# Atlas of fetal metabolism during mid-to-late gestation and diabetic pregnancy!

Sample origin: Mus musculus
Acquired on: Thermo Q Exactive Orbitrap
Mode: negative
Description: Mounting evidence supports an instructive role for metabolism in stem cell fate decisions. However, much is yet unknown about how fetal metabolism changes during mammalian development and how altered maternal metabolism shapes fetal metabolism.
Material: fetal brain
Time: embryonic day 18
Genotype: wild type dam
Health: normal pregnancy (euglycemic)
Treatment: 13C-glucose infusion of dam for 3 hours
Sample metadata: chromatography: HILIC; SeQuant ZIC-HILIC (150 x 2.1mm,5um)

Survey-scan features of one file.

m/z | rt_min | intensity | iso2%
528.290 | 1.85 | 1.9e5 | -
465.141 | 1.85 | 1.1e5 | -
141.090 | 1.85 | 1.1e5 | -
257.138 | 1.85 | 1.1e5 | -
345.204 | 1.85 | 6.5e4 | -
243.158 | 1.85 | 6.1e4 | -
213.013 | 1.85 | 5.9e4 | -
182.896 | 1.85 | 4.9e4 | -
200.091 | 1.85 | 4.6e4 | -
460.325 | 1.85 | 4.4e4 | -
99.043 | 1.85 | 3.7e4 | -
170.117 | 1.89 | 2.0e5 | -
514.280 | 1.89 | 1.9e5 | -
173.116 | 1.89 | 1.4e5 | -
239.175 | 1.89 | 1.3e5 | -
222.042 | 1.89 | 9.9e4 | -
246.079 | 1.89 | 7.0e4 | -
225.006 | 1.89 | 4.8e4 | -
540.327 | 1.89 | 4.1e4 | -
917.471 | 1.95 | 1.3e5 | -
171.101 | 1.95 | 1.2e5 | -
229.154 | 1.95 | 1.1e5 | -
127.074 | 1.95 | 1.1e5 | -
182.987 | 1.95 | 1.0e5 | -
218.047 | 1.95 | 8.2e4 | -
145.085 | 1.95 | 7.7e4 | -
377.267 | 1.95 | 7.6e4 | -
916.464 | 1.95 | 5.6e4 | -
243.122 | 1.95 | 5.0e4 | -
213.111 | 1.95 | 4.9e4 | -
347.220 | 1.95 | 4.1e4 | -
253.084 | 1.95 | 3.6e4 | -
164.976 | 1.95 | 3.1e4 | -
186.075 | 1.95 | 3.0e4 | -
328.153 | 1.95 | 2.6e4 | -
259.153 | 1.95 | 2.4e4 | -
172.096 | 2.00 | 1.8e5 | -
159.064 | 2.00 | 1.7e5 | -
183.101 | 2.00 | 1.7e5 | -
157.085 | 2.00 | 1.3e5 | -
189.111 | 2.00 | 1.0e5 | -
201.111 | 2.00 | 9.2e4 | -
185.080 | 2.00 | 6.5e4 | -
182.970 | 2.00 | 6.2e4 | -
169.085 | 2.00 | 6.0e4 | -
365.231 | 2.00 | 5.7e4 | -
227.091 | 2.00 | 5.4e4 | -
197.080 | 2.00 | 5.3e4 | -
155.069 | 2.00 | 5.1e4 | -
233.101 | 2.00 | 4.9e4 | -
229.106 | 2.00 | 4.3e4 | -
215.090 | 2.00 | 4.2e4 | -
184.096 | 2.00 | 3.9e4 | -
213.076 | 2.00 | 3.8e4 | -
175.095 | 2.00 | 3.1e4 | -
216.086 | 2.00 | 3.0e4 | -
182.945 | 2.00 | 2.9e4 | -
224.091 | 2.00 | 2.7e4 | -
223.107 | 2.00 | 2.6e4 | -
254.696 | 2.05 | 1.4e5 | -
192.064 | 2.05 | 1.4e5 | -
248.094 | 2.05 | 1.3e5 | -
140.070 | 2.05 | 7.9e4 | -
273.090 | 2.05 | 7.8e4 | -
173.080 | 2.05 | 6.3e4 | -
222.024 | 2.05 | 6.0e4 | -
227.138 | 2.05 | 4.9e4 | -
201.075 | 2.05 | 4.8e4 | -
170.080 | 2.05 | 4.5e4 | -
310.127 | 2.05 | 3.5e4 | -
243.085 | 2.05 | 2.6e4 | -
215.054 | 2.05 | 2.6e4 | -
166.058 | 2.05 | 1.8e4 | -
188.091 | 2.11 | 1.8e5 | -
113.022 | 2.11 | 1.6e5 | -
143.914 | 2.11 | 9.4e4 | -
182.953 | 2.11 | 7.0e4 | -
106.942 | 2.11 | 6.2e4 | -
184.059 | 2.11 | 6.2e4 | -
208.026 | 2.11 | 6.1e4 | -
166.044 | 2.11 | 2.6e4 | -
164.033 | 2.11 | 1.8e4 | -
115.038 | 2.16 | 1.5e5 | -
115.002 | 2.16 | 8.1e4 | -
118.049 | 2.16 | 6.8e4 | -
184.950 | 2.16 | 2.6e4 | -
187.059 | 2.16 | 2.5e4 | -
187.115 | 2.16 | 1.8e4 | -
231.085 | 2.16 | 1.6e4 | -
268.069 | 2.16 | 1.6e4 | -
178.049 | 2.21 | 1.1e5 | -
179.009 | 2.21 | 9.0e4 | -
158.080 | 2.21 | 7.6e4 | -
242.005 | 2.21 | 3.5e4 | -
231.133 | 2.21 | 3.0e4 | -
209.088 | 2.21 | 2.8e4 | -
125.059 | 2.21 | 1.7e4 | -
161.080 | 2.21 | 1.6e4 | -
206.020 | 2.21 | 1.6e4 | -
103.075 | 2.21 | 1.4e4 | -
188.033 | 2.27 | 3.2e4 | -
189.075 | 2.27 | 2.7e4 | -
343.061 | 2.27 | 2.6e4 | -
160.023 | 2.27 | 1.6e4 | -
137.985 | 2.27 | 9.6e3 | -
149.026 | 2.32 | 4.4e4 | -
167.052 | 2.32 | 2.5e4 | -
74.992 | 2.32 | 1.1e4 | -
115.002 | 2.37 | 8.0e4 | -
296.080 | 2.37 | 7.6e4 | -
121.032 | 2.37 | 6.3e4 | -
215.045 | 2.37 | 3.5e4 | -
121.033 | 2.37 | 2.7e4 | -
77.038 | 2.37 | 2.3e4 | -
253.079 | 2.37 | 1.9e4 | -
121.035 | 2.37 | 1.7e4 | -
120.992 | 2.37 | 1.7e4 | -
188.984 | 2.42 | 1.7e5 | -
121.012 | 2.42 | 1.0e5 | -
182.954 | 2.42 | 7.0e4 | -
121.009 | 2.42 | 2.8e4 | -
182.929 | 2.42 | 2.7e4 | -
235.180 | 2.42 | 1.2e4 | -
194.904 | 2.48 | 1.3e5 | -
121.041 | 2.48 | 1.0e5 | -
146.026 | 2.48 | 5.0e4 | -
127.049 | 2.48 | 3.5e4 | -
210.079 | 2.48 | 2.7e4 | -
479.211 | 2.48 | 1.8e4 | -
126.054 | 2.48 | 1.6e4 | -
279.055 | 2.48 | 1.5e4 | -
418.126 | 2.48 | 1.2e4 | -
214.069 | 2.48 | 1.2e4 | -
527.129 | 2.48 | 1.1e4 | -
304.076 | 2.53 | 1.0e5 | -
411.185 | 2.53 | 7.6e4 | -
130.929 | 2.53 | 7.6e4 | -
123.900 | 2.53 | 6.4e4 | -
105.934 | 2.53 | 5.3e4 | -
277.058 | 2.53 | 5.0e4 | -
232.117 | 2.53 | 4.0e4 | -
263.063 | 2.53 | 2.6e4 | -
116.932 | 2.53 | 2.3e4 | -
174.021 | 2.53 | 1.9e4 | -
285.071 | 2.53 | 1.8e4 | -
107.932 | 2.53 | 1.8e4 | -
134.863 | 2.53 | 1.6e4 | -
144.043 | 2.53 | 1.5e4 | -
186.963 | 2.53 | 9.3e3 | -
206.045 | 2.59 | 1.9e5 | -
121.038 | 2.59 | 1.6e5 | -
121.023 | 2.59 | 7.2e4 | -
116.958 | 2.59 | 4.7e4 | -
132.927 | 2.59 | 3.1e4 | -
182.978 | 2.59 | 3.1e4 | -
121.036 | 2.59 | 2.9e4 | -
166.030 | 2.59 | 2.9e4 | -
121.018 | 2.59 | 2.5e4 | -
242.981 | 2.59 | 2.3e4 | -
266.009 | 2.59 | 2.3e4 | -
125.898 | 2.59 | 2.3e4 | -
452.167 | 2.59 | 1.8e4 | -
154.035 | 2.59 | 1.5e4 | -
325.063 | 2.59 | 1.2e4 | -
143.010 | 2.59 | 1.2e4 | -
94.991 | 2.59 | 1.2e4 | -
103.013 | 2.59 | 1.2e4 | -
360.139 | 2.59 | 1.1e4 | -
222.019 | 2.59 | 1.1e4 | -
121.042 | 2.64 | 7.5e4 | -
121.031 | 2.64 | 3.7e4 | -
121.063 | 2.64 | 3.5e4 | -
166.955 | 2.64 | 2.7e4 | -
140.964 | 2.64 | 1.6e4 | -
215.993 | 2.64 | 1.4e4 | -
287.990 | 2.64 | 1.0e4 | -
99.007 | 2.69 | 4.5e4 | -
355.095 | 2.69 | 4.2e4 | -
144.010 | 2.69 | 4.0e4 | -
197.021 | 2.69 | 4.0e4 | -
228.930 | 2.69 | 3.1e4 | -
166.077 | 2.69 | 3.1e4 | -
421.165 | 2.69 | 2.6e4 | -
436.100 | 2.69 | 2.3e4 | -
182.949 | 2.69 | 2.2e4 | -
156.941 | 2.69 | 1.9e4 | -
316.043 | 2.69 | 1.8e4 | -
399.121 | 2.69 | 1.4e4 | -
254.068 | 2.69 | 1.2e4 | -
184.936 | 2.69 | 1.1e4 | -
260.927 | 2.69 | 9.8e3 | -
378.143 | 2.69 | 9.2e3 | -
250.035 | 2.75 | 1.5e5 | -
151.049 | 2.75 | 1.3e5 | -
122.966 | 2.75 | 8.4e4 | -
290.027 | 2.75 | 5.8e4 | -
100.021 | 2.75 | 4.1e4 | -
140.976 | 2.75 | 3.7e4 | -
248.078 | 2.75 | 3.7e4 | -
204.911 | 2.75 | 3.0e4 | -
